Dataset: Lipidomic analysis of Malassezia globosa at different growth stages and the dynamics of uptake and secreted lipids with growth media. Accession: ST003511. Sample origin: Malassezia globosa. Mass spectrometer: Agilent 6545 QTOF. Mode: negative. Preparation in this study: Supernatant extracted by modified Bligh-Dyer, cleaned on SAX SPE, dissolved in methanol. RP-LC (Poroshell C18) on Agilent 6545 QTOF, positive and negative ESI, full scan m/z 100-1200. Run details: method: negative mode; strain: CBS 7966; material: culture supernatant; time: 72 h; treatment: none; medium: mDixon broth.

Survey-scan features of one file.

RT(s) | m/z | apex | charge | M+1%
129 | 430.298 | 6.8e3 | 1 | 34
133 | 334.240 | 7.1e3 | 1 | 27
134 | 132.868 | 1.2e4 | - | -
135 | 358.240 | 2.7e3 | - | -
145 | 283.265 | 4.1e3 | - | -
150 | 982.990 | 3.0e3 | - | -
153 | 310.240 | 5.4e3 | 1 | 27
154 | 591.356 | 2.1e4 | 1 | 39
162 | 251.203 | 3.3e3 | 1 | 27
163 | 854.579 | 4.6e3 | - | -
168 | 465.287 | 6.1e3 | - | -
172 | 419.282 | 6.6e4 | 1 | 30
173 | 298.240 | 2.9e3 | - | -
182 | 336.256 | 2.3e4 | 1 | 27
182 | 360.256 | 4.0e3 | 1 | 31
198 | 386.272 | 3.8e3 | 1 | 34
198 | 324.256 | 2.6e3 | 1 | 36
200 | 291.198 | 3.2e3 | 1 | 19
202 | 170.833 | 4.3e3 | - | -
215 | 435.313 | 2.9e3 | - | -
225 | 312.256 | 1.1e5 | 1 | 19
225 | 112.986 | 9.7e3 | - | -
225 | 625.519 | 3.1e3 | 1 | 38
226 | 451.308 | 2.8e3 | 1 | 20
245 | 172.830 | 3.0e3 | - | -
247 | 271.229 | 2.2e4 | 1 | 16
248 | 1033.988 | 9.0e4 | - | -
252 | 315.255 | 2.6e3 | 1 | 23
255 | 338.271 | 7.5e4 | 1 | 22
266 | 326.272 | 3.9e3 | 1 | 24
267 | 271.229 | 4.4e3 | 1 | 22
268 | 338.271 | 3.8e3 | 1 | 27
276 | 838.586 | 4.1e3 | 1 | 48
280 | 297.245 | 5.4e3 | 1 | 27
286 | 838.585 | 3.7e3 | 1 | 66
287 | 326.271 | 3.6e3 | - | -
304 | 297.245 | 3.5e3 | 1 | 25
311 | 285.245 | 3.4e3 | - | -
316 | 797.559 | 3.8e3 | 1 | 61
318 | 301.218 | 3.3e3 | 1 | 26
337 | 1033.988 | 9.0e4 | - | -
355 | 340.287 | 4.8e4 | 1 | 19
368 | 339.234 | 7.2e3 | 1 | 29
371 | 327.234 | 4.0e3 | 1 | 29
376 | 299.260 | 2.7e4 | 1 | 23
376 | 413.271 | 2.9e3 | - | -
376 | 415.270 | 2.7e3 | - | -
376 | 982.990 | 3.3e3 | - | -
382 | 175.004 | 2.8e3 | - | -
385 | 968.005 | 3.9e3 | - | -
386 | 339.201 | 4.9e3 | - | -
386 | 311.170 | 4.5e3 | 1 | 19
387 | 325.186 | 5.4e3 | 1 | 21
388 | 304.237 | 3.1e3 | - | -
389 | 303.234 | 1.2e4 | - | -
393 | 299.261 | 5.8e3 | 1 | 19
394 | 822.591 | 7.0e3 | 1 | 56
400 | 279.234 | 1.5e4 | 1 | 21
403 | 329.250 | 4.3e3 | 1 | 22
407 | 203.016 | 4.5e3 | - | -
414 | 202.019 | 4.5e3 | - | -
418 | 130.017 | 5.0e3 | - | -
420 | 781.565 | 4.9e3 | 1 | 63
422 | 305.249 | 2.5e3 | - | -
423 | 204.018 | 4.1e3 | - | -
428 | 982.990 | 2.9e3 | - | -
429 | 131.014 | 6.7e3 | - | -
431 | 174.007 | 2.6e3 | - | -
432 | 487.310 | 4.6e3 | - | -
432 | 130.996 | 5.3e3 | - | -
433 | 1034.991 | 1.9e4 | - | -
433 | 205.014 | 5.1e3 | - | -
434 | 175.003 | 3.2e3 | - | -
435 | 158.012 | 9.2e3 | - | -
435 | 159.009 | 1.2e4 | - | -
436 | 130.000 | 2.7e3 | - | -
436 | 157.015 | 3.0e3 | - | -
437 | 486.314 | 2.6e3 | - | -
439 | 305.249 | 4.8e3 | 1 | 22
439 | 382.334 | 3.0e3 | 1 | 25
439 | 293.178 | 6.6e3 | 1 | 19
439 | 423.295 | 4.4e3 | 1 | 39
440 | 325.185 | 1.4e4 | 1 | 23
440 | 339.201 | 1.2e4 | 1 | 22
440 | 311.169 | 1.2e4 | 1 | 19
440 | 415.251 | 7.4e3 | 1 | 31
440 | 414.254 | 5.5e3 | - | -
440 | 265.149 | 3.2e3 | - | -
440 | 625.487 | 2.6e3 | 1 | 38
440 | 255.234 | 1.9e5 | 1 | 17
440 | 387.239 | 3.8e3 | 1 | 22
440 | 409.279 | 3.8e3 | 1 | 30
440 | 511.476 | 3.5e3 | 1 | 37
440 | 337.206 | 3.2e3 | - | -
440 | 437.311 | 5.4e3 | - | -
440 | 745.612 | 2.7e3 | 1 | 54
441 | 417.323 | 3.0e3 | 1 | 36
441 | 239.060 | 2.6e3 | - | -
444 | 157.015 | 2.5e3 | - | -
444 | 202.019 | 3.8e3 | - | -
445 | 205.014 | 5.1e3 | - | -
445 | 131.014 | 6.1e3 | - | -
445 | 174.007 | 2.6e3 | - | -
446 | 130.996 | 4.9e3 | - | -
446 | 487.311 | 4.5e3 | - | -
448 | 130.000 | 3.1e3 | - | -
449 | 204.018 | 3.5e3 | - | -
449 | 159.009 | 1.1e4 | - | -
449 | 158.012 | 8.0e3 | - | -
449 | 203.016 | 3.9e3 | - | -
450 | 130.017 | 4.7e3 | - | -
452 | 119.036 | 3.9e3 | - | -
452 | 313.080 | 5.3e3 | 1 | 21
452 | 441.267 | 3.7e3 | 1 | 30
452 | 417.324 | 3.4e3 | - | -
452 | 281.250 | 1.9e5 | 1 | 20
452 | 325.186 | 5.3e3 | 1 | 23
452 | 339.202 | 3.6e3 | 1 | 32
452 | 311.170 | 3.5e3 | - | -
452 | 239.060 | 3.1e3 | 1 | 27
452 | 563.507 | 2.9e3 | 1 | 47
453 | 165.042 | 3.3e3 | - | -
453 | 293.179 | 3.0e3 | 1 | 25
453 | 1033.988 | 9.4e4 | - | -
463 | 726.534 | 6.3e3 | 1 | 51
469 | 202.019 | 4.6e3 | - | -
470 | 745.612 | 6.2e3 | - | -
478 | 746.616 | 3.3e3 | - | -
483 | 132.868 | 2.8e3 | - | -
485 | 130.000 | 3.5e3 | - | -
487 | 134.865 | 3.3e3 | - | -
488 | 174.007 | 2.7e3 | - | -
495 | 203.016 | 5.1e3 | - | -
497 | 702.534 | 3.3e4 | 1 | 44
498 | 130.996 | 5.8e3 | - | -
502 | 708.523 | 3.6e3 | 1 | 44
507 | 205.014 | 5.7e3 | - | -
508 | 728.549 | 2.6e4 | 1 | 47
509 | 175.003 | 3.9e3 | - | -
512 | 982.990 | 3.0e3 | - | -
514 | 201.023 | 2.5e3 | - | -
520 | 658.507 | 2.7e3 | 1 | 47
520 | 165.041 | 3.4e3 | - | -
521 | 486.293 | 2.6e3 | - | -
521 | 283.265 | 3.6e4 | 1 | 21
521 | 443.282 | 2.9e3 | 1 | 43
522 | 661.441 | 4.9e3 | 1 | 58
525 | 174.007 | 2.6e3 | - | -
527 | 202.019 | 4.2e3 | - | -
528 | 175.004 | 3.4e3 | - | -
529 | 710.538 | 3.4e3 | 1 | 52
530 | 684.523 | 3.3e3 | 1 | 50
531 | 165.041 | 3.2e3 | - | -
531 | 325.185 | 3.2e3 | - | -
533 | 479.358 | 3.9e3 | 1 | 32
533 | 417.323 | 2.7e3 | - | -
546 | 710.538 | 1.1e4 | 1 | 49
561 | 669.512 | 2.8e3 | 1 | 39
568 | 730.565 | 5.7e3 | 1 | 47
575 | 1033.988 | 8.6e4 | - | -
575 | 686.539 | 2.4e4 | 1 | 49
584 | 712.555 | 1.2e4 | 1 | 58
594 | 754.527 | 3.0e3 | 1 | 70
595 | 749.534 | 3.4e3 | 1 | 41
595 | 686.539 | 8.5e4 | 1 | 47
595 | 1374.084 | 3.1e3 | 1 | 98
604 | 712.555 | 4.8e4 | 1 | 50
608 | 645.512 | 8.4e3 | 1 | 48
609 | 202.019 | 4.9e3 | - | -
621 | 671.528 | 9.4e3 | 1 | 48
670 | 203.016 | 5.1e3 | - | -
680 | 715.573 | 3.3e3 | 1 | 31
681 | 714.570 | 7.0e3 | - | -
689 | 147.009 | 2.8e3 | - | -
701 | 545.350 | 2.7e3 | - | -
702 | 654.520 | 3.3e3 | - | -
703 | 653.517 | 6.4e3 | - | -
710 | 729.618 | 8.6e3 | 1 | 52
714 | 931.209 | 2.5e3 | - | -
716 | 671.547 | 3.4e3 | - | -
717 | 670.544 | 6.9e3 | - | -
718 | 696.559 | 3.7e3 | - | -
757 | 675.523 | 4.0e3 | - | -
765 | 701.538 | 3.7e3 | 1 | 59
765 | 629.517 | 3.5e4 | 1 | 45
775 | 655.533 | 3.7e4 | 1 | 51
784 | 1175.780 | 9.2e3 | 1 | 77
791 | 147.009 | 2.6e3 | - | -
797 | 133.009 | 2.8e3 | - | -
805 | 174.007 | 3.1e3 | - | -
822 | 175.003 | 5.0e3 | - | -
822 | 1033.988 | 8.0e4 | - | -
832 | 1027.869 | 6.8e3 | 1 | 78
840 | 129.021 | 2.7e3 | - | -
850 | 1033.988 | 8.3e4 | - | -
851 | 607.460 | 3.0e3 | - | -
862 | 657.549 | 5.9e3 | 1 | 55
873 | 1079.246 | 2.6e3 | 1 | 78
885 | 143.901 | 3.1e3 | - | -
897 | 982.990 | 3.3e3 | - | -
